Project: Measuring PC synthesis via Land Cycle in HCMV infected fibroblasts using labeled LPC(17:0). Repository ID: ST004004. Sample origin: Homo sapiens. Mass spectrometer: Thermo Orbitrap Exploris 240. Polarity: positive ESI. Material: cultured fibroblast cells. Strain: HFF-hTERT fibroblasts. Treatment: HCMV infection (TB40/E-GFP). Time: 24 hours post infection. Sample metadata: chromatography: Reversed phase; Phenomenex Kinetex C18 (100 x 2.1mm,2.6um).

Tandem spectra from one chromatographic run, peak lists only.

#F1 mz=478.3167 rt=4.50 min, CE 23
strong (>30%): 106.993 119.157 168.009 211.192 332.880 385.826

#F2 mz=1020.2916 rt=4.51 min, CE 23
strong (>30%): 1003.265
medium (5-30%): 193.050 385.092 427.139 1004.266

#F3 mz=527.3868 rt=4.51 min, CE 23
strong (>30%): 184.073
medium (5-30%): 387.290 509.376 527.385

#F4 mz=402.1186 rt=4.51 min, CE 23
strong (>30%): 72.105 283.262

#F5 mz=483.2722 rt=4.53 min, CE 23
strong (>30%): 63.897 78.051 122.912 153.876 181.107 370.325 424.757

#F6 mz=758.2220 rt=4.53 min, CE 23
strong (>30%): 281.051 299.061 355.070 359.029 415.036 429.089 503.107
medium (5-30%): 149.045 184.073 221.085 225.044 239.095 341.019 758.221

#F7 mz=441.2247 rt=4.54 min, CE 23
strong (>30%): 441.225
weak (<5%): 139.906 175.179 222.257 223.150 306.351

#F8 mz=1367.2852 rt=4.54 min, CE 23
strong (>30%): 1367.285

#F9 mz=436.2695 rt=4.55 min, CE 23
strong (>30%): 51.065 70.931 213.785 231.085 312.732 380.144

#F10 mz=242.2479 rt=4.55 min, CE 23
strong (>30%): 242.248

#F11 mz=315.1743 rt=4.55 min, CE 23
strong (>30%): 81.937 106.857 117.070 179.928 193.101 216.845

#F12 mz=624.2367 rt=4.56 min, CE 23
strong (>30%): 184.073
medium (5-30%): 143.086 239.095 275.316 295.103 399.985 403.081 525.682 539.396 616.537

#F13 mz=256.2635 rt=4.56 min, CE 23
strong (>30%): 256.263

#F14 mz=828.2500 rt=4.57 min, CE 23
strong (>30%): 811.223
medium (5-30%): 193.049 235.096

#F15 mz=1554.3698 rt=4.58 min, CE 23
strong (>30%): 1537.344
medium (5-30%): 193.049 385.092 577.134 769.174 961.218 1538.356

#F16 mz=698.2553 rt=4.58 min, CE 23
strong (>30%): 184.074 201.850 221.084 239.095 295.104 366.029 369.121 372.910 388.888 572.462

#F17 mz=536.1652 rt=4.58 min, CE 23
strong (>30%): 184.073 299.063
medium (5-30%): 61.980 281.051 415.038 503.106

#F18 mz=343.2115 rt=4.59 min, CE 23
strong (>30%): 54.362 55.104 55.911 60.224 69.498 137.413 211.742 223.614 300.873

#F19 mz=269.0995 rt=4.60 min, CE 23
strong (>30%): 269.099
weak (<5%): 268.299 269.189 269.226 269.247 269.302

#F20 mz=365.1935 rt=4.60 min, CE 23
strong (>30%): 365.193
weak (<5%): 77.004 174.972 285.717

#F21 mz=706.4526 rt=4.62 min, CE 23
strong (>30%): 77.105 80.994 89.862 184.074 196.998 235.765 259.170 324.999 432.330

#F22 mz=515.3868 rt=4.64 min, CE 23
strong (>30%): 184.073
medium (5-30%): 515.386

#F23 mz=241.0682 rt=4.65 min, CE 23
strong (>30%): 193.081 202.066

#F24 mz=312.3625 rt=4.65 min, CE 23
strong (>30%): 312.362
weak (<5%): 98.030 119.874 179.227 261.792 299.061

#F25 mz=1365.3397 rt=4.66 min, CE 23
strong (>30%): 1348.312
medium (5-30%): 193.050 194.053 279.333 385.092 419.271 461.012 578.140 579.141 770.173 771.180 1094.219 1347.312

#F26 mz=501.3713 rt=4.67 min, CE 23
strong (>30%): 104.107 184.073 501.369
medium (5-30%): 164.008 459.247 483.359
weak (<5%): 85.096 160.930 314.693 317.879 339.289 364.127 450.315

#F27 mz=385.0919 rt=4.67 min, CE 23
strong (>30%): 385.092
weak (<5%): 177.103 192.037 249.115 284.091 319.005

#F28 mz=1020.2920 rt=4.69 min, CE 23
strong (>30%): 1003.265
medium (5-30%): 193.050 385.090 427.139 1004.270

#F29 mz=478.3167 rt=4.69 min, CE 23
strong (>30%): 96.073 139.979 218.822

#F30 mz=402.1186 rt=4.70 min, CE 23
strong (>30%): 76.915 138.120 283.263 301.817 389.001

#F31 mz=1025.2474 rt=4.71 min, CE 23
strong (>30%): 1025.247
weak (<5%): 146.859 151.032 155.984 193.050 379.661 461.795 563.928 624.746 755.791

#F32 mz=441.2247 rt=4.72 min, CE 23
strong (>30%): 441.225
weak (<5%): 53.081 79.895 356.354

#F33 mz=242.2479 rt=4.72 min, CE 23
strong (>30%): 242.248

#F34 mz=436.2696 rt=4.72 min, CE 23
strong (>30%): 96.134 217.769 359.670 367.988 400.212

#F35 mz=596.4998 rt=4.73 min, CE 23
strong (>30%): 184.073
medium (5-30%): 114.125 150.830 176.117 184.064 193.230 317.006 320.728 356.069 358.915 529.745 579.141

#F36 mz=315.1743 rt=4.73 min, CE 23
strong (>30%): 52.929 195.248

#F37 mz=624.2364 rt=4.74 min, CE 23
strong (>30%): 184.073
medium (5-30%): 129.849 159.158 221.084 284.851 295.103 301.168 308.850 443.254 444.257

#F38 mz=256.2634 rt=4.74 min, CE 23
strong (>30%): 256.263

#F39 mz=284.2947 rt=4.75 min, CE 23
strong (>30%): 284.295
weak (<5%): 93.072

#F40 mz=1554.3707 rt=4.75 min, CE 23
strong (>30%): 1537.344
medium (5-30%): 193.050 385.092 577.132 769.175 961.221 1538.338

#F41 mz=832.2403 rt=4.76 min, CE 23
strong (>30%): 355.070
medium (5-30%): 221.084 225.044 239.095 255.809 281.052 299.062 359.029 400.981 415.036 429.090 503.107 584.036 762.427

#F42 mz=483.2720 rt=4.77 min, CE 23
strong (>30%): 66.932 77.887 90.945 94.016 118.973 181.178 258.984 268.919 354.423 467.358

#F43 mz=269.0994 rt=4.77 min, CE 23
strong (>30%): 269.099
weak (<5%): 269.190 269.227 269.247

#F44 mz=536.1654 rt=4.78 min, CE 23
strong (>30%): 184.073 299.062 415.035 503.107
medium (5-30%): 65.049 79.051 102.872 281.051 314.058 420.003 423.800 478.295 524.338

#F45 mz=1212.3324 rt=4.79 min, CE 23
strong (>30%): 1195.307
medium (5-30%): 149.024 193.050 385.092 427.137 619.183 1196.315
weak (<5%): 351.021 531.961 577.135 592.100 835.973 966.786 997.964

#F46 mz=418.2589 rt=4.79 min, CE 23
strong (>30%): 52.027 62.003 95.073 101.913 360.672 396.241

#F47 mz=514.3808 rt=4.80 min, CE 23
strong (>30%): 104.107 184.073 514.380
medium (5-30%): 496.370 497.377

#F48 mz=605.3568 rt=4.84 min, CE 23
strong (>30%): 537.367 605.348
medium (5-30%): 104.107 168.063 195.160 353.219 369.281 478.294

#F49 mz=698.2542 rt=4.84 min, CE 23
strong (>30%): 184.073 664.455
medium (5-30%): 102.128 221.085 225.043 239.094 278.252 295.104 369.122 537.344 621.434 649.431
weak (<5%): 345.996

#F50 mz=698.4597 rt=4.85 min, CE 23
strong (>30%): 184.073 664.455
medium (5-30%): 202.089 221.084 222.089 239.095 295.103 341.124 369.124 537.343 649.429
weak (<5%): 96.941 123.954 621.436

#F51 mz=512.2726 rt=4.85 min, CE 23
strong (>30%): 451.219 512.272
medium (5-30%): 104.107 105.110 184.073 185.077 186.078 494.349
weak (<5%): 86.096 146.926 167.979 327.201

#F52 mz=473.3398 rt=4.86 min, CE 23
strong (>30%): 332.321
medium (5-30%): 62.060 66.037 412.286

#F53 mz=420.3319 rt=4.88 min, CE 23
strong (>30%): 62.003 116.039 133.147 140.994 199.145 202.066 274.201 292.180 364.176

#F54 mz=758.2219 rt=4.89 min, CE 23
strong (>30%): 281.051 299.062 355.070 359.028 415.036 429.088 503.107
medium (5-30%): 149.045 184.074 221.084 225.044 239.095 295.104 341.018

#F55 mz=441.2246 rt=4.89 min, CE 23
strong (>30%): 441.224
weak (<5%): 76.895 385.735 433.870

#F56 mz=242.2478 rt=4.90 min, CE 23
strong (>30%): 242.248
weak (<5%): 68.886 86.042

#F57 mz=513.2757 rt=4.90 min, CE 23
strong (>30%): 104.107 184.073 452.223 513.275
medium (5-30%): 167.980 186.078 495.356
weak (<5%): 120.035 185.076 427.390 427.508 469.419 496.374

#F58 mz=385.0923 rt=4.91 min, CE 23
strong (>30%): 385.092
weak (<5%): 111.080 123.147 161.927 359.076

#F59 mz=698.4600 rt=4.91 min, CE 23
strong (>30%): 184.073 665.457
medium (5-30%): 88.978 142.926 222.088 239.095 275.793 295.103 296.105 369.120 381.811 448.021 493.794 534.650

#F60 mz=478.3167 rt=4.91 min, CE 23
strong (>30%): 146.982 203.902 247.891 256.818 332.321

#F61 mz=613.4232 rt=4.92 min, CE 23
strong (>30%): 184.073 613.421
medium (5-30%): 245.098 255.712 257.827 355.070 356.070 357.068 358.067 411.187 489.355 494.192

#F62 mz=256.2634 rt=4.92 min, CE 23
strong (>30%): 256.263

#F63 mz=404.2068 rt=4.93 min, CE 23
strong (>30%): 70.923 77.004 88.978 121.857 145.822 181.158 291.172 386.313

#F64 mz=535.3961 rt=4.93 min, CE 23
strong (>30%): 535.397
medium (5-30%): 299.062
weak (<5%): 73.997 76.882 104.107 184.074 403.464 477.291 503.105

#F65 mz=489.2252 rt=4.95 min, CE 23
strong (>30%): 489.225
medium (5-30%): 447.249
weak (<5%): 69.977 283.072 429.237 452.272

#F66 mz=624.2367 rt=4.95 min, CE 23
strong (>30%): 184.073
medium (5-30%): 119.011 144.851 185.077 221.085 231.906 247.045 277.970 324.030 369.125 372.297

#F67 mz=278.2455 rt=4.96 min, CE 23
strong (>30%): 278.245
medium (5-30%): 116.854

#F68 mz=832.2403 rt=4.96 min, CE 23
strong (>30%): 299.063 355.070
medium (5-30%): 104.107 221.084 239.095 265.830 281.051 342.282 359.029 421.770 429.088 436.420 561.400 772.631

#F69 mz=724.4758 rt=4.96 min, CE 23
strong (>30%): 184.073 690.471
medium (5-30%): 563.358 622.175 647.456 675.448
weak (<5%): 86.096 619.418

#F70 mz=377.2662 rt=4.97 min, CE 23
strong (>30%): 377.266
weak (<5%): 202.065 209.117 353.672

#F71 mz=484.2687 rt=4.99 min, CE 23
strong (>30%): 484.276
medium (5-30%): 91.010 116.977 133.086 234.107 239.287 260.917 269.867 333.069 375.291

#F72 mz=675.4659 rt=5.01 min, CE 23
strong (>30%): 184.073
medium (5-30%): 323.185 528.303
weak (<5%): 125.153 243.995 407.195 477.680

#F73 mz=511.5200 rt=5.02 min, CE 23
strong (>30%): 104.107 184.073 493.348
medium (5-30%): 105.110 185.077 451.219

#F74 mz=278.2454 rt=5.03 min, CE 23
strong (>30%): 76.957 109.101 134.823 149.023 202.066 212.943 221.913 259.940

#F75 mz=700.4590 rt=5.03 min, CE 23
strong (>30%): 459.182
medium (5-30%): 184.073 293.119 441.171 458.186 700.455
weak (<5%): 116.852 219.174

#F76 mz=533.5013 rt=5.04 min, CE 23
strong (>30%): 392.324 474.266
medium (5-30%): 104.107 122.961 154.865 391.322 465.113

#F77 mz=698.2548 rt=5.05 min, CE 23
strong (>30%): 184.074 295.103 515.371 639.364
medium (5-30%): 80.880 221.085 239.095 298.972 369.122 385.189 677.690

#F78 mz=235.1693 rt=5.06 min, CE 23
strong (>30%): 235.169
weak (<5%): 179.107

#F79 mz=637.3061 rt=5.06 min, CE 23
strong (>30%): 581.242 637.305
medium (5-30%): 184.073 525.179

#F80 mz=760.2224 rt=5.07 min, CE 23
strong (>30%): 102.128 184.073 281.052 299.062 301.060 355.071 359.030 361.027 417.034 429.089 431.088 505.107
medium (5-30%): 300.063 415.036

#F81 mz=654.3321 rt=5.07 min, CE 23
strong (>30%): 184.073
medium (5-30%): 80.905 104.048 160.147 179.890 430.255 622.409 624.722

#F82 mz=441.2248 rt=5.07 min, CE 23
strong (>30%): 441.225
weak (<5%): 63.909 148.176 197.777 348.358

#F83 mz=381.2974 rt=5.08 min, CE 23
strong (>30%): 381.298
weak (<5%): 192.159

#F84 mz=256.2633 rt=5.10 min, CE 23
strong (>30%): 256.263

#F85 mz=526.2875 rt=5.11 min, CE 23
strong (>30%): 465.235 526.288
medium (5-30%): 104.107 184.073 327.202
weak (<5%): 105.110 133.086 167.980 177.112 185.077 186.078 341.305 465.276 508.365

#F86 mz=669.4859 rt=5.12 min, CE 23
strong (>30%): 184.073 669.487

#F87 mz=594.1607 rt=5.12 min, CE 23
strong (>30%): 184.074 526.289 577.133
medium (5-30%): 73.944 81.914 96.048 122.067 157.909 178.826 465.234 518.924 526.103

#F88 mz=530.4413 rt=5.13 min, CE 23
strong (>30%): 104.107 184.073 369.300 487.279 512.393
medium (5-30%): 66.993 103.077 105.110 164.008 185.077 341.270 345.101 397.331 483.375

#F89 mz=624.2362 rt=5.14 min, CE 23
strong (>30%): 184.073
medium (5-30%): 239.096 286.242 379.995 464.406 497.907 498.296 553.636 553.874 570.764 578.083

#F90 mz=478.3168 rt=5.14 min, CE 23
strong (>30%): 97.999 278.172 435.274

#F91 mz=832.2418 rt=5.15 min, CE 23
strong (>30%): 355.070
medium (5-30%): 141.034 184.074 221.084 239.096 281.051 295.104 299.063 359.027 415.039 424.010 429.091 503.113 690.138
